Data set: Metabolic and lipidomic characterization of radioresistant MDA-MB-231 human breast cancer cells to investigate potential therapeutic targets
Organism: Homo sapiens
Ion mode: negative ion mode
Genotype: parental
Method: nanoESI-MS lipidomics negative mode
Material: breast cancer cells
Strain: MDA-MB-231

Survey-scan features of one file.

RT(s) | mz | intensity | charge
83 | 783.7 | 3.3e3 | -
83 | 639.9 | 2.8e3 | -
83 | 1068.6 | 2.5e3 | -
83 | 595.8 | 4.2e3 | -
83 | 617.0 | 3.4e3 | -
83 | 626.1 | 2.7e3 | -
83 | 863.6 | 5.9e3 | -
83 | 510.3 | 4.2e3 | -
83 | 775.6 | 4.1e3 | -
83 | 550.1 | 4.1e3 | -
83 | 540.3 | 3.2e3 | -
83 | 834.1 | 3.0e3 | -
83 | 719.4 | 3.0e3 | -
84 | 633.0 | 3.8e3 | -
84 | 810.3 | 3.3e3 | -
84 | 744.6 | 2.3e3 | -
84 | 590.1 | 4.0e3 | -
84 | 773.6 | 2.5e3 | -
84 | 598.8 | 2.4e3 | -
84 | 619.3 | 2.4e3 | -
84 | 599.2 | 2.3e3 | -
84 | 864.6 | 3.8e3 | -
84 | 578.5 | 3.6e3 | -
84 | 1038.2 | 3.2e3 | 1
84 | 831.8 | 3.0e3 | -
84 | 623.0 | 2.8e3 | -
84 | 831.4 | 2.6e3 | -
84 | 837.4 | 2.6e3 | -
84 | 588.1 | 5.5e3 | -
84 | 805.4 | 4.5e3 | -
84 | 774.6 | 3.3e3 | 1
84 | 776.6 | 3.2e3 | -
84 | 750.6 | 3.1e3 | -
84 | 614.3 | 3.1e3 | -
84 | 598.1 | 3.0e3 | -
84 | 889.6 | 3.0e3 | -
84 | 837.5 | 2.6e3 | 1
84 | 746.8 | 2.4e3 | -
84 | 592.1 | 5.0e3 | -
84 | 722.6 | 3.6e3 | -
